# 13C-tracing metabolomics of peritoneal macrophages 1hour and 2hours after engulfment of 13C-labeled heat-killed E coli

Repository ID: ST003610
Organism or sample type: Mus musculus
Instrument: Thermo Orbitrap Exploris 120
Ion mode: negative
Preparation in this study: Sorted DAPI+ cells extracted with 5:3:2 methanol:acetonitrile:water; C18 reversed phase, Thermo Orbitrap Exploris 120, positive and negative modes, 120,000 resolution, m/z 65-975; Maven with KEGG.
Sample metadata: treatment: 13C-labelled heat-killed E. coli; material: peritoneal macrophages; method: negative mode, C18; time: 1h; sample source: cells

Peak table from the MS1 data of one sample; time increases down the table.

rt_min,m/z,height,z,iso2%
3.60,114.020,6.4e4,-,-
3.61,369.268,4.3e5,-,-
3.61,365.279,4.0e5,-,-
3.61,581.401,2.5e5,-,-
3.61,439.301,1.5e5,-,-
3.61,179.910,1.4e5,-,-
3.61,381.240,1.3e5,-,-
3.61,823.563,9.9e4,-,-
3.61,813.548,9.3e4,-,-
3.61,239.094,8.7e4,-,-
3.61,375.301,8.7e4,-,-
3.62,311.982,1.0e5,-,-
3.62,309.280,1.3e5,-,-
3.62,547.236,1.0e5,-,-
3.62,650.521,1.0e5,-,-
3.62,422.150,1.0e5,-,-
3.62,418.344,8.9e4,-,-
3.62,680.576,8.4e4,-,-
3.62,110.976,8.0e4,-,-
3.62,365.237,7.2e4,-,-
3.63,110.899,1.0e5,-,-
3.63,834.530,7.1e4,-,-
3.63,83.025,4.0e5,-,-
3.63,669.299,2.0e5,-,-
3.63,869.566,1.2e5,-,-
3.63,68.996,1.1e5,-,-
3.63,351.087,7.8e4,-,-
3.64,118.933,4.1e5,-,-
3.64,773.634,2.0e5,-,-
3.64,389.325,1.8e5,-,-
3.64,753.547,1.0e5,-,-
3.64,734.436,9.8e4,-,-
3.64,773.532,6.6e4,-,-
3.64,403.138,3.7e5,-,-
3.64,735.538,2.0e5,-,-
3.64,114.949,1.6e5,-,-
3.64,714.427,1.4e5,-,-
3.64,291.066,1.3e5,-,-
3.64,688.581,6.7e4,-,-
3.64,216.854,5.6e5,-,-
3.64,91.317,1.9e5,-,-
3.64,819.531,1.5e5,-,-
3.64,127.341,1.4e5,-,-
3.64,75.506,1.3e5,-,-
3.64,791.543,1.2e5,-,-
3.64,582.404,1.2e5,-,-
3.64,738.521,1.1e5,-,-
3.64,611.329,1.1e5,-,-
3.64,275.059,9.0e4,-,-
3.64,423.145,8.3e4,-,-
3.64,407.060,7.1e4,-,-
3.65,367.246,2.2e5,-,-
3.65,217.854,1.6e5,-,-
3.65,525.201,1.1e5,-,-
3.65,843.551,1.1e5,-,-
3.65,702.541,8.3e4,-,-
3.65,96.020,8.0e4,-,-
3.65,156.945,2.7e5,-,-
3.65,681.543,1.9e5,-,-
3.65,445.256,1.2e5,-,-
3.65,214.859,8.9e4,-,-
3.66,365.279,3.8e5,-,-
3.66,761.561,1.3e5,-,-
3.66,465.307,1.3e5,-,-
3.66,548.425,7.6e4,-,-
3.66,185.075,7.4e4,-,-
3.66,369.269,3.1e5,-,-
3.66,348.093,1.2e5,-,-
3.66,573.322,1.1e5,-,-
3.66,134.891,1.0e5,-,-
3.66,846.635,1.0e5,-,-
3.67,734.534,4.9e5,-,-
3.67,774.636,1.5e5,-,-
3.67,781.572,1.3e5,-,-
3.67,345.174,9.9e4,-,-
3.67,72.607,8.9e4,-,-
3.67,115.040,8.6e4,-,-
3.67,365.250,3.5e5,-,-
3.67,367.256,3.0e5,-,-
3.67,367.249,1.9e5,-,-
3.67,682.547,1.6e5,-,-
3.67,341.169,1.5e5,-,-
3.67,551.363,1.3e5,-,-
3.67,677.449,9.8e4,-,-
3.67,147.019,8.9e4,-,-
3.67,670.300,7.9e4,-,-
3.68,134.897,2.3e5,-,-
3.68,736.530,1.9e5,-,-
3.68,830.565,1.4e5,-,-
3.68,468.289,2.2e5,-,-
3.68,595.370,1.2e5,-,-
3.68,187.061,1.1e5,-,-
3.68,840.532,1.9e5,-,-
3.69,128.035,4.2e5,-,-
3.69,128.010,3.8e5,-,-
3.69,594.376,3.4e5,-,-
3.69,276.058,3.3e5,-,-
3.69,738.507,3.0e5,-,-
3.69,728.560,1.5e5,-,-
3.69,97.328,1.4e5,-,-
3.69,171.048,1.1e5,-,-
3.69,792.554,1.0e5,-,-
3.69,343.164,8.1e4,-,-
3.69,752.559,3.6e5,-,-
3.69,389.296,2.9e5,-,-
3.69,611.384,2.6e5,-,-
3.69,453.271,1.8e5,-,-
3.69,804.575,1.8e5,-,-
3.69,724.527,1.7e5,-,-
3.69,160.937,1.5e5,-,-
3.69,315.254,1.2e5,-,-
3.69,281.129,9.9e4,-,-
3.69,178.038,8.0e4,-,-
3.70,700.529,6.1e5,1,18
3.70,159.939,5.8e5,-,-
3.70,724.486,4.2e5,2,-
3.70,744.555,3.9e5,1,-
3.70,821.568,3.3e5,-,-
3.70,99.926,3.0e5,-,-
3.70,716.524,2.7e5,1,-
3.70,737.493,2.2e5,-,-
3.70,87.009,2.1e5,-,-
3.70,299.045,2.0e5,-,-
3.70,845.631,1.9e5,-,-
3.70,771.533,1.8e5,-,-
3.70,306.197,1.8e5,-,-
3.70,407.266,1.7e5,-,-
3.70,367.215,1.7e5,-,-
3.70,161.100,1.7e5,-,-
3.70,850.491,1.4e5,-,-
3.70,765.527,1.2e5,-,-
3.70,876.507,1.2e5,-,-
3.70,123.984,1.1e5,-,-
3.70,116.035,1.1e5,-,-
3.70,231.087,1.1e5,-,-
3.70,215.092,1.0e5,-,-
3.70,857.675,1.0e5,-,-
3.70,816.532,6.2e5,1,32
3.70,329.288,5.7e5,-,-
3.70,711.479,5.4e5,2,-
3.70,726.545,5.0e5,1,-
3.70,130.957,4.8e5,-,-
3.70,425.186,4.5e5,1,-
3.70,687.981,3.8e5,-,-
3.70,739.535,3.0e5,-,-
3.70,687.479,2.8e5,-,-
3.70,389.324,2.7e5,-,-
3.70,723.479,2.6e5,2,-
3.70,772.529,2.5e5,1,-
3.70,774.545,2.5e5,-,-
3.70,200.986,1.9e5,-,-
3.70,278.055,1.8e5,-,-
3.70,371.138,1.7e5,-,-
3.70,821.630,1.6e5,-,-
3.70,307.194,1.5e5,-,-
3.70,293.176,1.2e5,-,-
3.70,740.521,1.1e5,-,-
3.70,826.559,1.1e5,-,-
3.70,902.521,1.1e5,-,-
3.70,641.572,1.0e5,-,-
3.70,516.391,1.0e5,-,-
3.70,699.516,1.0e5,-,-
3.70,443.142,8.7e4,-,-
3.70,894.496,8.4e4,-,-
3.70,597.368,8.2e4,-,-
3.71,760.513,6.2e5,1,-
3.71,768.554,5.0e5,1,-
3.71,698.471,4.8e5,2,-
3.71,776.560,4.8e5,1,30
3.71,834.529,4.4e5,1,-
3.71,101.024,4.3e5,-,-
3.71,365.164,4.1e5,-,-
3.71,778.576,3.4e5,1,70
3.71,738.540,3.3e5,-,-
3.71,287.994,2.7e5,-,-
3.71,842.592,2.6e5,1,-
3.71,331.284,2.4e5,-,-
3.71,747.565,2.1e5,-,-
3.71,72.993,2.0e5,-,-
3.71,866.591,1.5e5,-,-
3.71,724.527,1.5e5,-,-
3.71,782.497,1.3e5,-,-
3.71,539.326,1.3e5,-,-
3.71,612.386,1.2e5,-,-
3.71,173.046,1.2e5,-,-
3.71,672.456,1.1e5,-,-
3.71,854.591,1.1e5,-,-
3.71,677.450,1.1e5,-,-
3.71,892.607,1.0e5,-,-
3.71,125.899,7.9e4,-,-
3.71,840.576,6.3e5,1,-
3.71,761.581,5.8e5,1,-
3.71,844.607,5.3e5,1,-
3.71,375.070,4.7e5,-,-
3.71,836.545,4.4e5,1,-
3.71,232.925,4.4e5,-,-
3.71,868.608,4.3e5,1,-
3.71,826.597,3.5e5,1,-
3.71,94.981,3.2e5,-,-
3.71,852.612,3.1e5,1,-
3.71,172.958,2.9e5,-,-
3.71,75.009,2.9e5,-,-
3.71,685.463,2.7e5,2,-
3.71,734.498,2.7e5,1,80
3.71,132.954,2.7e5,-,-
3.71,341.109,2.1e5,-,-
3.71,166.994,2.1e5,-,-
3.71,118.970,2.0e5,-,-
3.71,762.529,1.9e5,1,-
3.71,268.059,1.7e5,-,-
3.71,753.564,1.6e5,-,-
3.71,467.232,1.4e5,-,-
3.71,845.675,1.3e5,-,-
3.71,869.675,1.3e5,-,-
3.71,418.344,1.2e5,-,-
3.71,808.508,1.2e5,-,-
3.71,470.152,1.1e5,-,-
3.71,373.054,1.0e5,-,-
3.71,237.098,1.0e5,-,-
3.71,185.082,9.9e4,-,-
3.71,156.001,8.8e4,-,-
3.71,802.597,7.9e4,-,-
3.72,361.278,2.7e5,-,-
3.72,816.575,2.4e5,1,-
3.72,174.887,2.1e5,-,-
3.72,401.130,1.7e5,-,-
3.72,145.051,1.7e5,-,-
3.72,121.030,1.7e5,-,-
3.72,838.956,1.6e5,2,-
3.72,159.066,1.5e5,-,-
3.72,820.968,1.5e5,1,-
3.72,263.950,1.4e5,-,-
3.72,703.599,1.3e5,-,-
3.72,389.286,1.2e5,-,-
3.72,831.460,1.1e5,-,-
3.72,959.019,1.1e5,2,-
3.72,830.589,1.1e5,-,-
3.72,301.095,9.3e4,-,-
3.72,245.103,8.7e4,-,-
3.72,871.691,4.2e5,1,27
3.72,617.482,4.2e5,1,-
3.72,389.292,4.0e5,-,-
3.72,187.098,3.4e5,-,-
3.72,535.413,3.2e5,-,-
3.72,547.422,3.2e5,1,-
3.72,160.935,2.8e5,-,-
3.72,389.326,2.5e5,-,-
3.72,208.935,2.0e5,-,-
3.72,240.077,1.9e5,-,-
3.72,97.328,1.7e5,-,-
3.72,804.612,1.7e5,1,-
3.72,150.887,1.5e5,-,-
3.72,134.891,1.5e5,-,-
3.72,160.038,1.4e5,-,-
3.72,461.349,1.4e5,-,-
3.72,227.202,1.3e5,-,-
3.72,778.597,1.1e5,-,-
3.72,201.077,1.0e5,-,-
3.72,210.931,9.1e4,-,-
3.72,758.498,8.7e4,-,-
3.72,842.981,8.4e4,-,-
3.72,505.375,8.1e4,-,-
3.73,449.294,4.2e5,-,-
3.73,687.579,4.1e5,1,-
3.73,285.083,2.3e5,-,-
3.73,579.358,2.1e5,1,-
3.73,411.170,2.1e5,-,-
3.73,403.325,1.5e5,-,-
3.73,115.040,1.3e5,-,-
3.73,152.884,1.3e5,-,-
3.73,119.947,1.3e5,-,-
3.73,207.106,1.3e5,-,-
3.73,161.046,1.3e5,-,-
3.73,864.576,1.2e5,-,-
3.73,281.249,1.1e5,-,-
3.73,189.077,7.1e4,-,-
3.73,173.082,2.1e5,-,-
3.73,100.934,1.4e5,-,-
3.73,765.913,1.2e5,-,-
3.73,203.092,1.0e5,-,-
3.73,748.570,7.0e4,-,-
3.73,211.127,6.4e4,-,-
3.73,519.954,1.3e5,-,-
3.73,210.842,1.1e5,-,-
3.73,819.960,1.1e5,2,-
3.73,326.760,9.9e4,-,-
3.73,757.916,6.4e4,-,-
3.73,208.845,6.3e4,-,-
3.73,151.040,6.1e4,-,-
3.74,268.801,3.0e5,-,-
3.74,270.798,2.2e5,-,-
3.74,266.804,1.7e5,-,-
3.74,821.469,1.4e5,-,-
3.74,164.839,9.7e4,-,-
3.74,102.957,8.9e4,-,-
3.74,255.822,8.8e4,-,-
3.74,138.971,8.1e4,-,-
3.74,551.198,7.2e4,-,-
3.74,284.775,6.4e4,-,-
3.74,122.072,4.4e5,-,-
3.74,156.991,3.2e5,-,-
3.74,343.995,2.5e5,-,-
3.74,429.214,2.4e5,-,-
3.74,223.020,2.0e5,-,-
3.74,228.125,1.5e5,-,-
3.74,161.914,1.3e5,-,-
3.74,444.406,1.2e5,-,-
3.74,162.842,9.9e4,-,-
3.74,234.976,8.8e4,-,-
3.74,115.921,7.3e4,-,-
3.74,328.757,7.3e4,-,-
3.74,165.837,7.1e4,-,-
3.74,272.795,7.0e4,-,-
3.74,444.674,7.0e4,-,-
3.74,324.763,7.0e4,-,-
3.74,215.129,6.3e4,-,-
3.75,196.902,6.1e5,-,-
3.75,238.912,5.9e5,-,-
3.75,290.903,4.3e5,-,-
3.75,292.900,2.9e5,-,-
3.75,354.861,1.9e5,-,-
3.75,197.808,1.6e5,-,-
3.75,199.897,1.4e5,-,-
3.75,212.926,1.2e5,-,-
3.75,237.916,1.1e5,-,-
3.75,162.931,1.1e5,-,-
3.75,163.840,1.0e5,-,-
3.75,197.901,8.6e4,-,-
3.75,65.015,4.4e5,-,-
3.75,214.922,3.1e5,-,-
3.75,132.953,2.5e5,-,-
3.75,171.103,1.7e5,-,-
3.75,216.919,1.3e5,-,-
3.75,243.160,8.7e4,-,-
3.75,520.950,8.5e4,-,-
3.75,514.961,7.0e4,-,-
3.76,119.924,3.5e5,-,-
3.76,125.900,9.4e4,-,-
3.76,154.869,5.8e4,-,-
3.76,73.030,5.4e4,-,-
3.76,238.892,6.1e5,-,-
3.76,100.968,3.6e5,-,-
3.76,382.843,3.3e5,1,42
3.76,404.208,1.6e5,-,-
3.76,242.176,1.4e5,-,-
3.76,123.969,1.2e5,-,-
3.76,243.069,1.0e5,-,-
3.76,245.152,7.6e4,-,-
3.76,352.774,7.3e4,-,-
3.76,185.118,6.9e4,-,-
3.76,470.255,6.7e4,2,-
3.76,584.745,6.3e4,-,-
3.76,136.888,5.8e4,-,-
3.77,234.820,3.2e5,-,-
3.77,482.255,3.1e5,2,-
3.77,538.751,2.5e5,1,75
3.77,103.004,2.1e5,-,-
3.77,558.758,1.9e5,1,-
3.77,156.997,1.7e5,-,-
3.77,478.786,1.5e5,-,-
3.77,174.954,1.4e5,-,-
3.77,522.783,1.3e5,-,-
3.77,234.859,1.3e5,-,-
3.77,582.378,1.3e5,1,-
3.77,260.874,1.3e5,-,-
3.77,262.909,1.2e5,-,-
3.77,154.919,1.1e5,-,-
3.77,524.779,9.5e4,-,-
3.77,202.890,8.9e4,-,-
3.77,158.925,8.5e4,-,-
3.77,236.856,8.4e4,-,-
3.77,294.815,8.1e4,-,-
3.77,292.818,7.8e4,-,-
3.77,404.845,7.4e4,-,-
3.77,85.008,7.2e4,-,-
3.77,124.966,7.2e4,-,-
3.77,318.832,6.7e4,-,-
3.77,95.025,6.4e4,-,-
3.77,422.802,6.2e4,-,-
3.77,454.787,2.3e5,1,103
3.77,280.866,2.2e5,1,-
3.77,500.779,1.8e5,1,77
3.77,420.972,1.6e5,1,-
3.77,616.729,1.2e5,-,-
3.77,181.940,1.1e5,-,-
3.77,99.972,1.0e5,-,-
3.77,458.779,8.1e4,-,-
3.77,213.150,7.9e4,-,-
3.77,196.885,7.8e4,-,-
3.77,216.909,7.6e4,-,-
3.77,536.757,7.5e4,-,-
3.77,596.723,7.3e4,-,-
3.77,235.820,7.1e4,-,-
3.77,580.753,7.1e4,-,-
3.77,300.098,6.4e4,-,-
3.77,274.786,5.6e4,-,-
3.77,582.749,5.6e4,-,-
3.77,418.810,3.1e5,1,41
3.77,138.890,2.3e5,-,-
3.77,123.902,2.0e5,-,-
